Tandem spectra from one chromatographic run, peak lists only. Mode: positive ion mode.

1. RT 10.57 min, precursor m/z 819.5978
| m/z | rel. int. |
|---|---|
| 175.1075 | 18 |
| 203.1818 | 14 |
| 217.1003 | 12 |
| 221.0910 | 11 |
| 230.1267 | 15 |
| 264.8369 | 13 |
| 328.1345 | 12 |
| 487.3078 | 10 |
| 537.0516 | 10 |
| 540.2439 | 11 |
| 579.6779 | 10 |
| 583.3041 | 11 |
| 669.4052 | 10 |
| 705.4423 | 24 |
| 707.4437 | 15 |
| 733.9536 | 12 |
| 759.6124 | 11 |
| 773.4791 | 10 |
| 782.9663 | 10 |
| 794.8455 | 10 |
| 817.5778 | 23 |
| 819.5925 | 100 |

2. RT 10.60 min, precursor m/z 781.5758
| m/z | rel. int. |
|---|---|
| 95.0866 | 61 |
| 109.1019 | 93 |
| 184.0356 | 74 |
| 185.0375 | 77 |
| 277.1786 | 66 |
| 290.2298 | 59 |
| 301.1734 | 60 |
| 307.9241 | 82 |
| 319.2169 | 66 |
| 347.0328 | 68 |
| 357.1458 | 79 |
| 462.2582 | 65 |
| 483.3074 | 100 |
| 539.3531 | 94 |
| 552.3340 | 94 |
| 613.4537 | 68 |
| 615.5140 | 58 |
| 627.4536 | 58 |
| 701.2780 | 58 |
| 719.9451 | 58 |
| 744.9540 | 84 |
| 779.5910 | 83 |

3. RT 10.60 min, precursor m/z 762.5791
| m/z | rel. int. |
|---|---|
| 184.0719 | 64 |
| 208.1447 | 43 |
| 233.0110 | 69 |
| 280.0922 | 56 |
| 308.1400 | 38 |
| 328.2094 | 36 |
| 336.2204 | 100 |
| 380.2124 | 47 |
| 425.1350 | 54 |
| 464.2620 | 38 |
| 474.3221 | 71 |
| 475.3376 | 57 |
| 492.3226 | 84 |
| 511.2422 | 41 |
| 553.0671 | 45 |
| 592.0099 | 43 |
| 606.4661 | 55 |
| 622.4868 | 45 |
| 627.4674 | 72 |
| 628.4564 | 68 |
| 629.4307 | 47 |
| 717.5070 | 39 |

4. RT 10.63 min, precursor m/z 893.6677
| m/z | rel. int. |
|---|---|
| 216.9181 | 10 |
| 226.9482 | 9 |
| 312.0432 | 12 |
| 359.2331 | 15 |
| 371.1885 | 7 |
| 385.1326 | 12 |
| 435.2768 | 14 |
| 440.1859 | 13 |
| 523.4310 | 7 |
| 628.4111 | 8 |
| 649.3721 | 18 |
| 672.3913 | 10 |
| 688.3281 | 7 |
| 718.4672 | 7 |
| 729.0348 | 6 |
| 783.1070 | 8 |
| 783.1420 | 7 |
| 844.0838 | 10 |
| 858.3433 | 7 |
| 890.6317 | 23 |
| 891.6377 | 8 |
| 893.6703 | 100 |

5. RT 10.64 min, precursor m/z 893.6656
| m/z | rel. int. |
|---|---|
| 209.0077 | 9 |
| 233.1076 | 7 |
| 301.2126 | 5 |
| 342.0055 | 10 |
| 410.1627 | 5 |
| 470.2874 | 4 |
| 491.3403 | 9 |
| 541.0112 | 8 |
| 558.0724 | 8 |
| 590.4391 | 9 |
| 681.2880 | 17 |
| 695.0348 | 6 |
| 739.4738 | 7 |
| 744.0685 | 7 |
| 750.9436 | 11 |
| 761.5107 | 5 |
| 769.8994 | 10 |
| 808.7863 | 9 |
| 824.0581 | 9 |
| 890.6158 | 14 |
| 890.6868 | 8 |
| 893.6649 | 100 |

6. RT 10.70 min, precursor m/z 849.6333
| m/z | rel. int. |
|---|---|
| 121.0981 | 7 |
| 187.1483 | 6 |
| 200.9460 | 8 |
| 226.9417 | 11 |
| 245.2308 | 6 |
| 304.1935 | 9 |
| 497.1627 | 7 |
| 577.4760 | 9 |
| 608.8612 | 11 |
| 625.4223 | 7 |
| 661.0851 | 10 |
| 681.5001 | 6 |
| 766.3532 | 8 |
| 781.5585 | 6 |
| 782.5822 | 8 |
| 783.3209 | 5 |
| 825.2886 | 6 |
| 845.6110 | 7 |
| 846.0895 | 8 |
| 847.4271 | 9 |
| 847.5969 | 10 |
| 849.6447 | 100 |

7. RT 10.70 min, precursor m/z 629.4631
| m/z | rel. int. |
|---|---|
| 166.0856 | 15 |
| 172.0168 | 16 |
| 183.1096 | 14 |
| 204.0401 | 13 |
| 226.9498 | 12 |
| 315.2222 | 13 |
| 316.7473 | 13 |
| 327.0897 | 13 |
| 349.1599 | 13 |
| 350.1291 | 15 |
| 363.3493 | 16 |
| 442.2722 | 13 |
| 449.2173 | 15 |
| 489.2968 | 29 |
| 489.3429 | 29 |
| 490.3154 | 27 |
| 531.4392 | 13 |
| 559.4108 | 15 |
| 564.4522 | 18 |
| 565.3802 | 13 |
| 572.3831 | 13 |
| 629.4653 | 100 |

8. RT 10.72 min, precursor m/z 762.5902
| m/z | rel. int. |
|---|---|
| 279.1972 | 10 |
| 318.2000 | 10 |
| 327.0809 | 11 |
| 336.2120 | 11 |
| 357.0645 | 9 |
| 380.2074 | 17 |
| 380.9755 | 9 |
| 382.2259 | 13 |
| 438.3579 | 12 |
| 448.3481 | 17 |
| 474.3139 | 12 |
| 520.3253 | 16 |
| 538.3439 | 11 |
| 606.4747 | 12 |
| 608.5148 | 9 |
| 650.3887 | 10 |
| 650.4581 | 27 |
| 651.4849 | 9 |
| 700.0316 | 10 |
| 759.5504 | 10 |
| 760.4231 | 10 |
| 762.5881 | 100 |

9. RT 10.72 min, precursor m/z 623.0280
| m/z | rel. int. |
|---|---|
| 127.9877 | 12 |
| 216.0456 | 12 |
| 290.9316 | 19 |
| 294.9374 | 13 |
| 334.9381 | 18 |
| 353.2668 | 14 |
| 393.9525 | 15 |
| 393.9731 | 24 |
| 395.9482 | 12 |
| 412.9636 | 13 |
| 413.9745 | 14 |
| 415.9722 | 61 |
| 455.9904 | 21 |
| 475.9906 | 12 |
| 477.9846 | 25 |
| 478.9705 | 13 |
| 540.0055 | 100 |
| 558.0171 | 37 |
| 577.5056 | 15 |
| 620.3830 | 17 |
| 621.3929 | 12 |
| 623.0303 | 95 |

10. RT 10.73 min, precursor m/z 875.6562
| m/z | rel. int. |
|---|---|
| 132.9890 | 4 |
| 169.1124 | 3 |
| 184.0745 | 3 |
| 230.1067 | 3 |
| 267.9170 | 2 |
| 352.1415 | 3 |
| 380.9850 | 4 |
| 406.3057 | 3 |
| 415.9753 | 3 |
| 423.1332 | 2 |
| 429.3921 | 2 |
| 463.3353 | 4 |
| 505.2406 | 3 |
| 809.4774 | 3 |
| 833.0505 | 2 |
| 844.1259 | 4 |
| 852.2413 | 2 |
| 871.6283 | 2 |
| 872.4399 | 3 |
| 873.1917 | 2 |
| 874.1505 | 4 |
| 875.6611 | 100 |

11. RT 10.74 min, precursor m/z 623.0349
| m/z | rel. int. |
|---|---|
| 110.0683 | 14 |
| 122.9968 | 13 |
| 187.9794 | 13 |
| 203.9676 | 14 |
| 208.1110 | 14 |
| 241.9361 | 14 |
| 288.1555 | 13 |
| 290.0038 | 18 |
| 311.9480 | 15 |
| 351.9550 | 13 |
| 385.0588 | 16 |
| 393.9716 | 26 |
| 413.9771 | 20 |
| 415.9767 | 33 |
| 435.9929 | 13 |
| 455.9861 | 65 |
| 475.9930 | 19 |
| 477.9899 | 50 |
| 540.0029 | 100 |
| 558.0256 | 28 |
| 620.9627 | 14 |
| 623.0267 | 83 |

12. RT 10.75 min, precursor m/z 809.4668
| m/z | rel. int. |
|---|---|
| 173.0988 | 4 |
| 184.0743 | 3 |
| 195.0350 | 3 |
| 284.2319 | 3 |
| 287.1832 | 4 |
| 375.1059 | 6 |
| 437.1673 | 3 |
| 449.7997 | 5 |
| 459.0480 | 4 |
| 603.4265 | 3 |
| 627.3306 | 4 |
| 681.4087 | 4 |
| 686.9565 | 5 |
| 739.4548 | 4 |
| 743.5508 | 3 |
| 759.3252 | 3 |
| 766.5728 | 3 |
| 799.8376 | 4 |
| 805.6027 | 6 |
| 806.6276 | 15 |
| 807.6165 | 3 |
| 809.4644 | 100 |

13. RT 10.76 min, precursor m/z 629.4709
| m/z | rel. int. |
|---|---|
| 168.0174 | 15 |
| 175.0160 | 20 |
| 205.0835 | 13 |
| 255.9034 | 16 |
| 289.1770 | 12 |
| 293.0978 | 13 |
| 349.1498 | 22 |
| 349.1724 | 23 |
| 351.1772 | 21 |
| 355.2174 | 11 |
| 359.1953 | 12 |
| 362.3333 | 13 |
| 366.1379 | 15 |
| 433.2298 | 13 |
| 484.3898 | 16 |
| 489.3152 | 24 |
| 490.3200 | 28 |
| 559.5505 | 11 |
| 561.4246 | 13 |
| 585.3830 | 12 |
| 627.5797 | 19 |
| 629.4662 | 100 |

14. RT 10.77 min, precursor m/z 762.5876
| m/z | rel. int. |
|---|---|
| 181.1024 | 7 |
| 235.1651 | 8 |
| 237.1702 | 8 |
| 306.1386 | 7 |
| 362.1850 | 10 |
| 362.2077 | 12 |
| 380.2564 | 8 |
| 382.2247 | 7 |
| 419.2937 | 10 |
| 441.0996 | 7 |
| 448.3360 | 11 |
| 538.3077 | 16 |
| 538.3358 | 12 |
| 604.4591 | 17 |
| 605.4599 | 10 |
| 606.4574 | 11 |
| 607.4658 | 7 |
| 650.4720 | 34 |
| 651.4707 | 19 |
| 727.4450 | 7 |
| 759.5775 | 8 |
| 762.5939 | 100 |

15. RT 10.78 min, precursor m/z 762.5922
| m/z | rel. int. |
|---|---|
| 155.1008 | 10 |
| 174.9491 | 10 |
| 245.1128 | 8 |
| 305.1955 | 9 |
| 306.1202 | 11 |
| 352.1380 | 10 |
| 362.1929 | 9 |
| 372.2426 | 18 |
| 446.2475 | 11 |
| 484.2152 | 8 |
| 492.3309 | 10 |
| 494.3481 | 15 |
| 538.3324 | 9 |
| 540.3286 | 8 |
| 548.3992 | 16 |
| 577.3967 | 12 |
| 604.4619 | 9 |
| 650.4641 | 30 |
| 651.4384 | 9 |
| 719.0179 | 8 |
| 760.0715 | 10 |
| 762.5856 | 100 |

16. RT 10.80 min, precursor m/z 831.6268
| m/z | rel. int. |
|---|---|
| 147.0029 | 4 |
| 147.0621 | 4 |
| 203.0641 | 4 |
| 239.1025 | 10 |
| 267.0901 | 21 |
| 285.0131 | 8 |
| 285.0955 | 22 |
| 286.1039 | 5 |
| 299.0613 | 13 |
| 313.0192 | 4 |
| 355.0672 | 14 |
| 356.0710 | 7 |
| 357.0387 | 4 |
| 359.0383 | 5 |
| 360.0404 | 6 |
| 429.0881 | 4 |
| 503.0971 | 4 |
| 721.4692 | 4 |
| 774.5800 | 5 |
| 787.4846 | 5 |
| 828.5942 | 4 |
| 831.6313 | 100 |

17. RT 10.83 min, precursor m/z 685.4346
| m/z | rel. int. |
|---|---|
| 120.9716 | 16 |
| 173.1334 | 16 |
| 210.0213 | 13 |
| 223.0684 | 16 |
| 225.0403 | 14 |
| 240.9368 | 11 |
| 300.1616 | 11 |
| 301.0480 | 11 |
| 324.9882 | 12 |
| 340.0542 | 16 |
| 386.3559 | 18 |
| 389.2510 | 11 |
| 407.0374 | 14 |
| 430.0859 | 17 |
| 467.9322 | 17 |
| 559.4008 | 15 |
| 583.3831 | 14 |
| 592.2698 | 10 |
| 599.3167 | 11 |
| 627.3403 | 13 |
| 682.6647 | 11 |
| 685.4401 | 100 |

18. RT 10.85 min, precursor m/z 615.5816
| m/z | rel. int. |
|---|---|
| 115.9638 | 100 |
| 124.0850 | 41 |
| 167.0891 | 40 |
| 223.0587 | 41 |
| 223.1232 | 46 |
| 231.0249 | 35 |
| 257.0554 | 49 |
| 271.2446 | 41 |
| 291.1190 | 46 |
| 295.2074 | 62 |
| 298.3091 | 37 |
| 308.0707 | 39 |
| 314.2778 | 41 |
| 325.3230 | 35 |
| 335.0010 | 48 |
| 343.2632 | 60 |
| 368.3323 | 56 |
| 415.0053 | 37 |
| 511.1419 | 36 |
| 578.5477 | 33 |
| 594.0015 | 58 |
| 613.4982 | 43 |

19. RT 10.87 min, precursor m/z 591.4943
| m/z | rel. int. |
|---|---|
| 115.9655 | 12 |
| 169.0440 | 12 |
| 223.1223 | 7 |
| 237.1073 | 6 |
| 313.3251 | 20 |
| 324.3257 | 29 |
| 324.3572 | 13 |
| 325.3211 | 9 |
| 325.3521 | 7 |
| 341.3504 | 32 |
| 342.3729 | 12 |
| 352.1880 | 15 |
| 353.3648 | 10 |
| 369.3496 | 8 |
| 369.3901 | 9 |
| 449.3033 | 9 |
| 545.3195 | 12 |
| 547.3762 | 7 |
| 588.5612 | 18 |
| 589.3975 | 16 |
| 589.5370 | 11 |
| 591.4954 | 100 |

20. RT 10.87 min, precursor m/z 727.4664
| m/z | rel. int. |
|---|---|
| 125.1298 | 8 |
| 147.0643 | 10 |
| 179.1149 | 8 |
| 195.0081 | 10 |
| 201.0098 | 9 |
| 254.2431 | 10 |
| 322.1750 | 10 |
| 337.1051 | 13 |
| 408.2872 | 12 |
| 591.3104 | 9 |
| 591.3641 | 12 |
| 591.5054 | 100 |
| 592.4973 | 43 |
| 671.6292 | 8 |
| 685.4341 | 35 |
| 686.4339 | 19 |
| 686.4874 | 9 |
| 687.8100 | 9 |
| 690.0136 | 10 |
| 706.4664 | 9 |
| 707.1416 | 12 |
| 724.7857 | 10 |

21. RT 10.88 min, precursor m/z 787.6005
| m/z | rel. int. |
|---|---|
| 124.0824 | 7 |
| 156.0697 | 3 |
| 294.1241 | 4 |
| 397.2053 | 3 |
| 463.1877 | 3 |
| 557.3013 | 4 |
| 583.3235 | 3 |
| 587.6180 | 3 |
| 591.4125 | 3 |
| 591.5270 | 4 |
| 597.4677 | 3 |
| 606.4738 | 3 |
| 688.0231 | 4 |
| 749.5837 | 3 |
| 761.2572 | 3 |
| 783.6159 | 3 |
| 784.0955 | 3 |
| 784.5455 | 9 |
| 785.5297 | 5 |
| 785.5870 | 11 |
| 785.9988 | 4 |
| 787.6053 | 100 |

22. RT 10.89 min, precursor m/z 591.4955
| m/z | rel. int. |
|---|---|
| 195.1381 | 11 |
| 205.1241 | 7 |
| 240.8821 | 8 |
| 296.2841 | 10 |
| 298.3045 | 8 |
| 301.0068 | 8 |
| 305.8654 | 8 |
| 310.1302 | 6 |
| 324.3268 | 18 |
| 341.3675 | 8 |
| 342.3639 | 9 |
| 352.3593 | 11 |
| 423.1550 | 8 |
| 544.4745 | 7 |
| 548.2202 | 4 |
| 588.3914 | 16 |
| 588.5551 | 10 |
| 589.5652 | 6 |
| 591.4911 | 100 |

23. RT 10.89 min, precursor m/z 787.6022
| m/z | rel. int. |
|---|---|
| 151.1476 | 7 |
| 219.0125 | 3 |
| 223.1736 | 5 |
| 271.1307 | 5 |
| 296.1678 | 3 |
| 304.1426 | 3 |
| 349.1206 | 4 |
| 359.0129 | 3 |
| 513.1713 | 4 |
| 514.3652 | 2 |
| 584.2684 | 5 |
| 586.4250 | 2 |
| 668.6493 | 4 |
| 722.3446 | 2 |
| 783.6559 | 3 |
| 784.4677 | 3 |
| 784.6883 | 4 |
| 785.5152 | 5 |
| 785.5924 | 2 |
| 785.6823 | 7 |
| 786.0207 | 5 |
| 787.6072 | 100 |

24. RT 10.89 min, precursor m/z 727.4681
| m/z | rel. int. |
|---|---|
| 120.0573 | 14 |
| 158.9625 | 24 |
| 162.9926 | 12 |
| 173.0732 | 10 |
| 266.1300 | 13 |
| 289.2380 | 13 |
| 434.2341 | 10 |
| 440.2991 | 16 |
| 528.5159 | 12 |
| 537.5133 | 11 |
| 576.5464 | 14 |
| 591.4944 | 100 |
| 592.4905 | 51 |
| 593.5147 | 9 |
| 668.4933 | 8 |
| 680.5892 | 9 |
| 684.5168 | 12 |
| 685.4269 | 34 |
| 686.4451 | 30 |
| 687.4503 | 15 |
| 706.8098 | 15 |
| 724.6116 | 14 |

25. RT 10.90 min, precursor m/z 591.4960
| m/z | rel. int. |
|---|---|
| 156.9936 | 18 |
| 203.1828 | 16 |
| 271.0830 | 14 |
| 282.2220 | 23 |
| 295.3050 | 15 |
| 314.3305 | 20 |
| 324.3224 | 36 |
| 327.2871 | 14 |
| 331.1704 | 12 |
| 341.3482 | 21 |
| 352.3688 | 16 |
| 357.2069 | 14 |
| 365.3572 | 13 |
| 388.2504 | 16 |
| 440.3372 | 11 |
| 507.8477 | 11 |
| 545.0540 | 19 |
| 547.4773 | 18 |
| 548.1894 | 13 |
| 589.3545 | 13 |
| 589.4177 | 12 |
| 591.4994 | 100 |

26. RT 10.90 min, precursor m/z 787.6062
| m/z | rel. int. |
|---|---|
| 131.0842 | 4 |
| 139.9776 | 4 |
| 177.0915 | 5 |
| 184.0700 | 5 |
| 207.1449 | 3 |
| 275.1706 | 2 |
| 459.2398 | 3 |
| 481.3642 | 2 |
| 503.3331 | 2 |
| 557.2668 | 2 |
| 644.9517 | 2 |
| 662.9247 | 4 |
| 679.4603 | 3 |
| 683.4098 | 2 |
| 683.4550 | 4 |
| 764.8557 | 2 |
| 770.6010 | 3 |
| 784.3146 | 4 |
| 785.5240 | 4 |
| 785.5599 | 4 |
| 785.6191 | 2 |
| 787.6065 | 100 |

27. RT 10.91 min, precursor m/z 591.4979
| m/z | rel. int. |
|---|---|
| 117.9608 | 8 |
| 128.1084 | 9 |
| 195.1131 | 7 |
| 286.9038 | 6 |
| 296.2939 | 6 |
| 300.2285 | 8 |
| 308.2836 | 10 |
| 334.3112 | 11 |
| 341.3515 | 13 |
| 343.9197 | 3 |
| 352.3462 | 7 |
| 376.3332 | 7 |
| 466.9358 | 6 |
| 544.3105 | 6 |
| 545.1091 | 10 |
| 558.4935 | 4 |
| 588.5646 | 8 |
| 588.6323 | 6 |
| 589.0274 | 4 |
| 589.3617 | 7 |
| 589.4114 | 14 |
| 591.4977 | 100 |

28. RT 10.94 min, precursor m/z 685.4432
| m/z | rel. int. |
|---|---|
| 111.0479 | 71 |
| 169.9812 | 51 |
| 175.0104 | 100 |
| 185.1299 | 83 |
| 230.0178 | 64 |
| 285.1192 | 64 |
| 286.1951 | 94 |
| 326.9556 | 47 |
| 349.1530 | 50 |
| 350.9751 | 66 |
| 359.0105 | 61 |
| 463.2305 | 80 |
| 505.3606 | 75 |
| 527.3362 | 76 |
| 531.1824 | 54 |
| 533.5314 | 57 |
| 563.2767 | 52 |
| 567.0142 | 86 |
| 576.5006 | 54 |
| 626.0571 | 87 |
| 682.3107 | 47 |
| 683.3592 | 56 |

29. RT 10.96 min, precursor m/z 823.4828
| m/z | rel. int. |
|---|---|
| 185.0761 | 23 |
| 216.9179 | 17 |
| 218.1036 | 20 |
| 219.0675 | 18 |
| 254.9797 | 14 |
| 359.2446 | 20 |
| 363.0015 | 11 |
| 408.2411 | 14 |
| 591.4852 | 19 |
| 592.4811 | 12 |
| 619.4542 | 14 |
| 632.5198 | 13 |
| 646.9041 | 14 |
| 674.4017 | 11 |
| 753.2544 | 10 |
| 758.9893 | 11 |
| 760.7040 | 11 |
| 763.0250 | 23 |
| 780.9930 | 11 |
| 821.0505 | 13 |
| 821.4288 | 11 |
| 823.4804 | 100 |

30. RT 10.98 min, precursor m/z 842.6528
| m/z | rel. int. |
|---|---|
| 148.9923 | 7 |
| 170.0228 | 5 |
| 205.0182 | 5 |
| 214.9482 | 6 |
| 294.9404 | 6 |
| 306.0459 | 5 |
| 376.2407 | 11 |
| 387.1466 | 5 |
| 396.9700 | 5 |
| 443.0115 | 7 |
| 534.9395 | 5 |
| 538.4138 | 5 |
| 594.9364 | 5 |
| 619.4012 | 8 |
| 729.6068 | 5 |
| 730.5289 | 14 |
| 731.5102 | 7 |
| 785.5618 | 6 |
| 793.5615 | 6 |
| 840.6281 | 17 |
| 840.7583 | 6 |
| 842.6552 | 100 |

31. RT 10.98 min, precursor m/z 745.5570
| m/z | rel. int. |
|---|---|
| 169.1089 | 8 |
| 175.0320 | 9 |
| 194.9981 | 12 |
| 209.0735 | 6 |
| 216.9887 | 8 |
| 293.1664 | 7 |
| 327.2237 | 12 |
| 328.9596 | 8 |
| 409.2037 | 6 |
| 463.3544 | 7 |
| 477.3250 | 7 |
| 496.3415 | 7 |
| 521.3021 | 20 |
| 523.3073 | 6 |
| 583.4625 | 7 |
| 613.4852 | 6 |
| 633.2604 | 7 |
| 633.4470 | 26 |
| 635.4562 | 7 |
| 701.4591 | 17 |
| 743.5811 | 45 |
| 745.5587 | 100 |

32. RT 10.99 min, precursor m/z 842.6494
| m/z | rel. int. |
|---|---|
| 204.9734 | 11 |
| 281.1079 | 4 |
| 337.1854 | 5 |
| 378.2433 | 7 |
| 418.2175 | 5 |
| 506.2267 | 7 |
| 591.5012 | 5 |
| 609.4711 | 6 |
| 635.9919 | 4 |
| 717.0322 | 5 |
| 728.4753 | 8 |
| 730.5348 | 21 |
| 731.5156 | 5 |
| 732.5142 | 6 |
| 739.4457 | 5 |
| 776.8907 | 4 |
| 801.0225 | 5 |
| 810.5498 | 6 |
| 828.7226 | 4 |
| 840.3581 | 4 |
| 840.6190 | 9 |
| 842.6435 | 100 |

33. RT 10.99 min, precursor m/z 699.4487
| m/z | rel. int. |
|---|---|
| 116.0750 | 18 |
| 158.9582 | 9 |
| 226.9423 | 9 |
| 244.0335 | 9 |
| 267.0903 | 11 |
| 327.2238 | 17 |
| 346.3301 | 14 |
| 391.0548 | 11 |
| 449.0394 | 9 |
| 450.9266 | 13 |
| 462.9946 | 11 |
| 562.2980 | 11 |
| 601.5035 | 14 |
| 617.3674 | 10 |
| 618.3225 | 12 |
| 629.4899 | 10 |
| 630.5002 | 10 |
| 695.7250 | 9 |
| 696.6177 | 12 |
| 697.3359 | 14 |
| 697.5538 | 10 |
| 699.4521 | 100 |

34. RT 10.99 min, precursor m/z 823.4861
| m/z | rel. int. |
|---|---|
| 154.9870 | 15 |
| 158.9657 | 9 |
| 265.9706 | 10 |
| 290.1418 | 9 |
| 303.2304 | 11 |
| 309.2861 | 15 |
| 322.1977 | 10 |
| 326.9226 | 9 |
| 337.9753 | 8 |
| 362.3428 | 14 |
| 389.2607 | 8 |
| 519.2070 | 10 |
| 546.3656 | 9 |
| 591.5036 | 11 |
| 591.9965 | 8 |
| 593.4486 | 8 |
| 687.5292 | 9 |
| 693.4548 | 8 |
| 716.4495 | 8 |
| 773.4719 | 9 |
| 773.5289 | 8 |
| 823.4897 | 100 |

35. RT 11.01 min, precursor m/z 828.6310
| m/z | rel. int. |
|---|---|
| 116.0712 | 18 |
| 187.1524 | 11 |
| 194.1223 | 21 |
| 195.0399 | 10 |
| 207.1364 | 14 |
| 223.1626 | 13 |
| 241.1691 | 11 |
| 279.1593 | 11 |
| 291.9767 | 12 |
| 309.2641 | 12 |
| 317.2079 | 12 |
| 391.2822 | 53 |
| 391.8876 | 10 |
| 392.2961 | 28 |
| 528.9807 | 11 |
| 530.1877 | 14 |
| 572.3649 | 10 |
| 575.3958 | 16 |
| 591.4869 | 24 |
| 825.3441 | 12 |
| 826.4124 | 12 |
| 828.6207 | 100 |

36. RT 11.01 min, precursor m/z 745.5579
| m/z | rel. int. |
|---|---|
| 101.0719 | 3 |
| 170.9709 | 3 |
| 195.0032 | 7 |
| 217.1068 | 3 |
| 224.0837 | 3 |
| 327.2262 | 5 |
| 383.2922 | 4 |
| 425.0151 | 4 |
| 425.1642 | 3 |
| 465.2272 | 4 |
| 521.3008 | 14 |
| 522.3162 | 6 |
| 551.5013 | 3 |
| 591.4854 | 6 |
| 599.3577 | 4 |
| 633.4375 | 41 |
| 634.4405 | 10 |
| 635.3982 | 3 |
| 635.4428 | 4 |
| 742.3904 | 3 |
| 743.5695 | 33 |
| 745.5540 | 100 |

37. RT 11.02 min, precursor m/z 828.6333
| m/z | rel. int. |
|---|---|
| 194.1285 | 11 |
| 207.1392 | 9 |
| 226.9479 | 12 |
| 291.9798 | 8 |
| 321.1999 | 10 |
| 367.0648 | 9 |
| 391.2773 | 62 |
| 392.2564 | 9 |
| 392.2890 | 20 |
| 405.1404 | 8 |
| 591.5132 | 15 |
| 593.4731 | 10 |
| 601.2931 | 12 |
| 632.5569 | 9 |
| 681.2544 | 8 |
| 745.5579 | 9 |
| 749.9908 | 8 |
| 824.4934 | 26 |
| 825.5173 | 9 |
| 826.4480 | 11 |
| 826.7902 | 10 |
| 828.6210 | 100 |

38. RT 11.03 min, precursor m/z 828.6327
| m/z | rel. int. |
|---|---|
| 111.0398 | 8 |
| 149.0849 | 9 |
| 194.1243 | 10 |
| 222.1605 | 10 |
| 223.1635 | 16 |
| 256.9592 | 9 |
| 278.1349 | 8 |
| 314.1804 | 8 |
| 322.2235 | 7 |
| 378.2811 | 13 |
| 391.2891 | 25 |
| 392.2775 | 7 |
| 393.2862 | 9 |
| 395.1259 | 8 |
| 575.4258 | 15 |
| 576.3974 | 9 |
| 576.4213 | 8 |
| 758.6159 | 7 |
| 824.4636 | 16 |
| 825.4612 | 8 |
| 826.5289 | 7 |
| 828.6259 | 100 |

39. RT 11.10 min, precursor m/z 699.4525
| m/z | rel. int. |
|---|---|
| 129.9839 | 14 |
| 159.1280 | 18 |
| 174.9493 | 18 |
| 195.1314 | 14 |
| 205.0099 | 17 |
| 291.9805 | 18 |
| 413.2536 | 11 |
| 498.9921 | 13 |
| 561.2638 | 10 |
| 561.5341 | 15 |
| 583.9362 | 15 |
| 591.5042 | 17 |
| 592.4897 | 14 |
| 599.4944 | 12 |
| 613.9576 | 14 |
| 646.9472 | 12 |
| 656.4537 | 14 |
| 696.6218 | 19 |
| 697.0551 | 12 |
| 697.3787 | 12 |
| 697.4428 | 9 |
| 699.4562 | 100 |

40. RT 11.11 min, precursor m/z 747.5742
| m/z | rel. int. |
|---|---|
| 107.0828 | 2 |
| 107.9680 | 2 |
| 125.1404 | 3 |
| 177.0020 | 2 |
| 195.0072 | 4 |
| 411.1401 | 2 |
| 522.3091 | 4 |
| 523.3145 | 5 |
| 523.5640 | 2 |
| 524.3624 | 2 |
| 524.4805 | 2 |
| 633.2853 | 2 |
| 633.4272 | 3 |
| 633.4618 | 3 |
| 634.3377 | 2 |
| 634.4463 | 2 |
| 635.4448 | 21 |
| 636.4553 | 7 |
| 744.5673 | 3 |
| 745.5311 | 4 |
| 745.5695 | 4 |
| 747.5703 | 100 |

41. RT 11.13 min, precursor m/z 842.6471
| m/z | rel. int. |
|---|---|
| 164.9972 | 13 |
| 210.0674 | 15 |
| 259.0737 | 11 |
| 262.0466 | 10 |
| 294.0105 | 10 |
| 302.1884 | 8 |
| 314.2004 | 8 |
| 556.4384 | 10 |
| 598.3933 | 12 |
| 604.4933 | 8 |
| 669.4870 | 11 |
| 688.5914 | 9 |
| 707.4123 | 13 |
| 729.5017 | 8 |
| 731.5394 | 8 |
| 734.4976 | 7 |
| 742.9302 | 11 |
| 778.6195 | 10 |
| 838.5468 | 11 |
| 839.5734 | 13 |
| 840.6315 | 44 |
| 842.6429 | 100 |

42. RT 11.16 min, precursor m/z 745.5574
| m/z | rel. int. |
|---|---|
| 124.9416 | 6 |
| 195.0030 | 8 |
| 292.2667 | 5 |
| 311.2092 | 5 |
| 352.9672 | 6 |
| 409.1844 | 10 |
| 504.3078 | 7 |
| 505.3017 | 5 |
| 521.3297 | 6 |
| 522.3063 | 10 |
| 523.3484 | 10 |
| 535.3997 | 6 |
| 551.5038 | 6 |
| 605.5768 | 5 |
| 633.4375 | 47 |
| 634.4243 | 16 |
| 634.4531 | 15 |
| 635.4688 | 11 |
| 635.5312 | 5 |
| 706.8330 | 6 |
| 743.5795 | 6 |
| 745.5508 | 100 |

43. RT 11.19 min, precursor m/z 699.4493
| m/z | rel. int. |
|---|---|
| 154.1343 | 8 |
| 158.9583 | 6 |
| 190.9739 | 7 |
| 299.0573 | 7 |
| 391.3286 | 9 |
| 415.2494 | 9 |
| 437.4437 | 7 |
| 458.9998 | 8 |
| 467.3117 | 5 |
| 500.4209 | 7 |
| 509.4742 | 7 |
| 591.4920 | 5 |
| 613.3489 | 14 |
| 628.9713 | 6 |
| 631.4691 | 12 |
| 632.5009 | 6 |
| 633.2650 | 6 |
| 633.9451 | 7 |
| 634.3858 | 6 |
| 641.0034 | 10 |
| 697.3710 | 8 |
| 699.4531 | 100 |

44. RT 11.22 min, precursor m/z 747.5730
| m/z | rel. int. |
|---|---|
| 180.8989 | 7 |
| 195.0031 | 7 |
| 255.2117 | 5 |
| 320.2257 | 6 |
| 503.2784 | 6 |
| 518.2018 | 5 |
| 521.2971 | 28 |
| 522.3124 | 10 |
| 523.3286 | 10 |
| 543.0565 | 6 |
| 633.4246 | 30 |
| 633.4921 | 8 |
| 634.4338 | 25 |
| 635.4493 | 30 |
| 636.4484 | 10 |
| 703.1323 | 8 |
| 708.1777 | 7 |
| 726.1617 | 6 |
| 731.5353 | 6 |
| 745.5551 | 100 |
| 745.9863 | 6 |
| 747.5689 | 96 |

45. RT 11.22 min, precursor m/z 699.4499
| m/z | rel. int. |
|---|---|
| 150.9978 | 8 |
| 178.9885 | 7 |
| 222.9806 | 6 |
| 224.0120 | 9 |
| 226.9499 | 12 |
| 263.2785 | 10 |
| 269.1738 | 8 |
| 281.1985 | 7 |
| 299.1308 | 8 |
| 317.1724 | 8 |
| 362.9295 | 18 |
| 367.2739 | 8 |
| 407.0334 | 8 |
| 423.1461 | 12 |
| 477.2502 | 9 |
| 544.3552 | 13 |
| 583.4572 | 7 |
| 643.0042 | 8 |
| 658.4668 | 8 |
| 696.0957 | 7 |
| 697.3525 | 22 |
| 699.4502 | 100 |

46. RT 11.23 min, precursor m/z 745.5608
| m/z | rel. int. |
|---|---|
| 139.0735 | 5 |
| 194.9979 | 15 |
| 205.2009 | 4 |
| 382.1806 | 4 |
| 385.2351 | 5 |
| 391.1647 | 4 |
| 479.2980 | 5 |
| 521.3086 | 12 |
| 523.3382 | 4 |
| 560.9863 | 5 |
| 572.3017 | 5 |
| 616.4442 | 5 |
| 633.4314 | 28 |
| 634.4341 | 11 |
| 634.4755 | 5 |
| 635.4660 | 7 |
| 636.5432 | 4 |
| 660.9556 | 4 |
| 707.0007 | 5 |
| 742.7161 | 4 |
| 743.5103 | 8 |
| 745.5595 | 100 |

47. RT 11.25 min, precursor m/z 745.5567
| m/z | rel. int. |
|---|---|
| 158.9664 | 6 |
| 159.1203 | 7 |
| 213.0040 | 6 |
| 223.0640 | 7 |
| 232.1316 | 8 |
| 283.2603 | 7 |
| 298.2885 | 7 |
| 311.1411 | 6 |
| 347.1820 | 6 |
| 374.3522 | 7 |
| 405.3637 | 7 |
| 410.1652 | 7 |
| 477.3140 | 7 |
| 511.1626 | 7 |
| 540.4335 | 6 |
| 633.4320 | 24 |
| 634.4620 | 9 |
| 635.4506 | 8 |
| 677.6180 | 6 |
| 725.4879 | 12 |
| 743.5242 | 8 |
| 745.5670 | 100 |

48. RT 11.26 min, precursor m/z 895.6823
| m/z | rel. int. |
|---|---|
| 115.1086 | 12 |
| 158.9593 | 7 |
| 217.0503 | 11 |
| 217.1424 | 9 |
| 251.1582 | 9 |
| 283.3255 | 12 |
| 337.2220 | 10 |
| 365.1069 | 14 |
| 367.1960 | 6 |
| 449.9532 | 9 |
| 595.4347 | 9 |
| 628.9941 | 10 |
| 641.0505 | 7 |
| 659.4739 | 9 |
| 674.9905 | 7 |
| 731.0146 | 8 |
| 785.4972 | 8 |
| 810.0099 | 7 |
| 832.9797 | 11 |
| 833.7026 | 8 |
| 892.6442 | 6 |
| 895.6705 | 100 |

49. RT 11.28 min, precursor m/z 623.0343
| m/z | rel. int. |
|---|---|
| 137.9916 | 11 |
| 167.9310 | 11 |
| 168.0097 | 13 |
| 170.9622 | 11 |
| 180.9095 | 11 |
| 247.9259 | 11 |
| 247.9587 | 13 |
| 289.9402 | 13 |
| 311.9462 | 11 |
| 351.9627 | 20 |
| 393.9695 | 20 |
| 413.9915 | 28 |
| 415.9662 | 14 |
| 475.9958 | 24 |
| 477.9806 | 22 |
| 478.0086 | 15 |
| 540.0085 | 100 |
| 558.0247 | 38 |
| 620.3775 | 16 |
| 620.6099 | 15 |
| 621.4011 | 15 |
| 623.0343 | 97 |

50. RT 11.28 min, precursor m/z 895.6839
| m/z | rel. int. |
|---|---|
| 96.0782 | 100 |
| 158.9643 | 69 |
| 217.1928 | 49 |
| 261.2170 | 65 |
| 283.2568 | 45 |
| 355.2936 | 51 |
| 430.9687 | 61 |
| 453.7807 | 59 |
| 458.0389 | 46 |
| 481.8176 | 57 |
| 487.9341 | 48 |
| 494.9904 | 59 |
| 531.4213 | 66 |
| 541.2654 | 80 |
| 647.5631 | 67 |
| 672.6509 | 80 |
| 695.0186 | 56 |
| 706.4896 | 50 |
| 760.4643 | 59 |
| 823.2846 | 56 |
| 854.9969 | 54 |
| 893.3310 | 41 |

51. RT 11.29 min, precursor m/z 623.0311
| m/z | rel. int. |
|---|---|
| 193.9812 | 13 |
| 267.9370 | 17 |
| 289.9442 | 17 |
| 290.0122 | 15 |
| 291.9369 | 13 |
| 311.9416 | 15 |
| 331.9597 | 33 |
| 353.9649 | 28 |
| 393.9202 | 15 |
| 393.9756 | 24 |
| 413.9634 | 20 |
| 416.9652 | 18 |
| 455.9858 | 36 |
| 475.9867 | 17 |
| 477.9930 | 58 |
| 493.9796 | 13 |
| 540.0033 | 100 |
| 541.0178 | 16 |
| 558.0144 | 29 |
| 620.6043 | 13 |
| 621.1158 | 14 |
| 621.4109 | 14 |

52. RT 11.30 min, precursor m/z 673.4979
| m/z | rel. int. |
|---|---|
| 194.1084 | 12 |
| 194.9780 | 13 |
| 197.0177 | 12 |
| 207.9746 | 10 |
| 209.0230 | 11 |
| 217.9895 | 12 |
| 226.9483 | 18 |
| 265.2096 | 11 |
| 288.1983 | 11 |
| 386.3383 | 18 |
| 420.2137 | 11 |
| 447.1970 | 12 |
| 494.1419 | 11 |
| 535.4659 | 13 |
| 538.3392 | 10 |
| 575.5112 | 14 |
| 591.4718 | 11 |
| 605.5068 | 100 |
| 606.5196 | 92 |
| 607.4617 | 10 |
| 630.2568 | 12 |
| 671.4470 | 15 |

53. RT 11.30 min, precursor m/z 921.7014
| m/z | rel. int. |
|---|---|
| 158.9957 | 7 |
| 169.0848 | 5 |
| 191.0410 | 9 |
| 197.0139 | 6 |
| 200.9528 | 8 |
| 228.9846 | 7 |
| 309.2552 | 5 |
| 310.2872 | 8 |
| 312.2708 | 6 |
| 319.0524 | 6 |
| 336.9816 | 9 |
| 462.0504 | 6 |
| 486.3550 | 7 |
| 686.8430 | 6 |
| 751.5320 | 6 |
| 752.9979 | 5 |
| 784.9885 | 4 |
| 839.1158 | 5 |
| 882.9409 | 5 |
| 917.7018 | 5 |
| 918.9785 | 4 |
| 921.6932 | 100 |

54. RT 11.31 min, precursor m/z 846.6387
| m/z | rel. int. |
|---|---|
| 174.9419 | 14 |
| 206.1388 | 16 |
| 265.1092 | 17 |
| 284.2701 | 19 |
| 324.9472 | 16 |
| 478.3127 | 16 |
| 521.2918 | 12 |
| 581.1229 | 11 |
| 604.4305 | 12 |
| 604.4831 | 20 |
| 606.9896 | 14 |
| 637.4524 | 11 |
| 655.5928 | 11 |
| 735.5220 | 16 |
| 736.5369 | 11 |
| 761.3951 | 13 |
| 779.5394 | 14 |
| 817.0507 | 14 |
| 843.5139 | 15 |
| 843.6725 | 10 |
| 844.0118 | 12 |
| 846.6470 | 100 |

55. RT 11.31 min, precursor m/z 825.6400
| m/z | rel. int. |
|---|---|
| 109.1039 | 18 |
| 182.1201 | 11 |
| 200.1034 | 14 |
| 203.0655 | 16 |
| 217.1035 | 16 |
| 235.7773 | 11 |
| 293.3555 | 12 |
| 336.0401 | 12 |
| 356.9907 | 9 |
| 374.1415 | 13 |
| 380.0372 | 13 |
| 426.0181 | 12 |
| 503.4354 | 11 |
| 606.5574 | 12 |
| 621.1938 | 9 |
| 761.6154 | 8 |
| 763.7051 | 13 |
| 769.0200 | 9 |
| 805.5218 | 10 |
| 822.0305 | 8 |
| 822.8975 | 10 |
| 825.6376 | 100 |

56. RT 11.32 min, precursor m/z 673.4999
| m/z | rel. int. |
|---|---|
| 157.0641 | 9 |
| 173.0870 | 5 |
| 186.1190 | 7 |
| 186.1474 | 5 |
| 230.1190 | 8 |
| 287.1648 | 5 |
| 299.2597 | 8 |
| 347.9856 | 5 |
| 360.3282 | 7 |
| 397.1880 | 5 |
| 410.8823 | 5 |
| 478.3551 | 5 |
| 497.2061 | 5 |
| 505.1946 | 5 |
| 605.4445 | 5 |
| 605.5130 | 100 |
| 606.5063 | 23 |
| 607.5222 | 12 |
| 670.4495 | 5 |
| 670.6160 | 9 |
| 671.1117 | 8 |
| 671.5287 | 14 |

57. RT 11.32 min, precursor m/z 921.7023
| m/z | rel. int. |
|---|---|
| 160.9825 | 7 |
| 173.9841 | 4 |
| 178.1669 | 8 |
| 227.0452 | 4 |
| 467.1787 | 8 |
| 526.4916 | 7 |
| 541.1342 | 6 |
| 606.5211 | 4 |
| 623.0073 | 5 |
| 677.5377 | 3 |
| 755.0070 | 4 |
| 768.0312 | 10 |
| 785.5870 | 4 |
| 851.0019 | 4 |
| 919.1005 | 4 |
| 919.6951 | 5 |
| 921.6964 | 100 |

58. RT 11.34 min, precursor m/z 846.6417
| m/z | rel. int. |
|---|---|
| 128.9973 | 11 |
| 134.9977 | 8 |
| 218.9191 | 8 |
| 222.9083 | 8 |
| 243.0874 | 9 |
| 280.2525 | 12 |
| 309.2805 | 13 |
| 416.3494 | 11 |
| 422.1687 | 13 |
| 429.0297 | 11 |
| 453.3800 | 9 |
| 463.3625 | 10 |
| 510.2722 | 10 |
| 563.0136 | 9 |
| 623.3802 | 10 |
| 730.5540 | 10 |
| 735.5251 | 8 |
| 774.7269 | 8 |
| 803.0384 | 15 |
| 842.8022 | 11 |
| 844.5549 | 13 |
| 846.6421 | 100 |

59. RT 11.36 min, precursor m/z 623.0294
| m/z | rel. int. |
|---|---|
| 156.9415 | 16 |
| 158.9624 | 19 |
| 191.9615 | 16 |
| 223.9918 | 22 |
| 246.9191 | 16 |
| 287.9505 | 19 |
| 349.2684 | 20 |
| 353.9575 | 21 |
| 359.2815 | 17 |
| 386.1872 | 20 |
| 393.9808 | 40 |
| 411.9872 | 35 |
| 415.9695 | 21 |
| 455.9900 | 41 |
| 457.9717 | 20 |
| 475.9865 | 22 |
| 477.9872 | 64 |
| 483.4672 | 18 |
| 534.0219 | 21 |
| 540.0097 | 100 |
| 578.4621 | 18 |
| 620.4156 | 33 |

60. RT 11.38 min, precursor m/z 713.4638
| m/z | rel. int. |
|---|---|
| 162.9998 | 12 |
| 163.1101 | 14 |
| 167.9945 | 11 |
| 189.0279 | 13 |
| 192.9875 | 11 |
| 220.1712 | 12 |
| 226.9271 | 11 |
| 271.0163 | 13 |
| 306.1996 | 11 |
| 363.3468 | 12 |
| 445.4602 | 14 |
| 456.3036 | 11 |
| 461.2062 | 13 |
| 510.3241 | 14 |
| 572.9153 | 12 |
| 580.1931 | 13 |
| 583.0342 | 15 |
| 590.2659 | 15 |
| 590.5467 | 12 |
| 609.9667 | 13 |
| 711.4233 | 11 |
| 713.4598 | 100 |

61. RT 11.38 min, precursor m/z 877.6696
| m/z | rel. int. |
|---|---|
| 205.0348 | 5 |
| 265.9599 | 4 |
| 386.9684 | 4 |
| 399.1715 | 4 |
| 470.0276 | 3 |
| 487.0663 | 5 |
| 673.5482 | 3 |
| 713.4539 | 4 |
| 749.2789 | 4 |
| 791.4264 | 4 |
| 793.4139 | 7 |
| 795.0342 | 5 |
| 808.5582 | 4 |
| 813.6216 | 3 |
| 818.6932 | 5 |
| 819.3412 | 4 |
| 839.0464 | 4 |
| 847.5663 | 5 |
| 872.7319 | 4 |
| 872.9997 | 4 |
| 875.7305 | 4 |
| 877.6790 | 100 |

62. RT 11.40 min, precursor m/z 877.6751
| m/z | rel. int. |
|---|---|
| 98.0984 | 4 |
| 181.9892 | 4 |
| 252.9392 | 2 |
| 268.9899 | 3 |
| 309.2873 | 3 |
| 357.0603 | 2 |
| 438.2115 | 2 |
| 509.4057 | 3 |
| 547.0377 | 2 |
| 636.2759 | 2 |
| 643.5856 | 3 |
| 655.0543 | 3 |
| 668.9616 | 2 |
| 677.2699 | 3 |
| 699.1846 | 2 |
| 699.5206 | 2 |
| 727.2305 | 2 |
| 739.4139 | 2 |
| 745.3852 | 3 |
| 800.0842 | 2 |
| 830.5186 | 2 |
| 877.6727 | 100 |

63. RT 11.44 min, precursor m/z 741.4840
| m/z | rel. int. |
|---|---|
| 142.0661 | 7 |
| 160.0339 | 9 |
| 182.8989 | 9 |
| 194.9936 | 7 |
| 329.2409 | 7 |
| 330.0816 | 9 |
| 474.3741 | 11 |
| 537.3832 | 9 |
| 582.3687 | 10 |
| 587.5375 | 7 |
| 605.5147 | 100 |
| 606.4991 | 16 |
| 606.5411 | 12 |
| 607.5286 | 19 |
| 627.4692 | 8 |
| 654.4289 | 8 |
| 658.0143 | 15 |
| 674.3855 | 10 |
| 682.9779 | 8 |
| 701.4826 | 8 |
| 702.4892 | 7 |
| 739.4575 | 13 |

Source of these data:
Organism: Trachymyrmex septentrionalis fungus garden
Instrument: maXis
Study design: Fungus garden extracts from Trachymyrmex septentrionalis ant colonies were profiled by LC-MS/MS to test an ion identity networking workflow. The design is observational across colonies, with methanol blanks and a standard mix.
Run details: latitude and longitude as deposited: 34.58 N, 78.45 W; extract: dichloromethane-methanol 2:1; material: fungus garden; method: reverse phase C18, ESI positive, maXis Q-TOF
Dataset: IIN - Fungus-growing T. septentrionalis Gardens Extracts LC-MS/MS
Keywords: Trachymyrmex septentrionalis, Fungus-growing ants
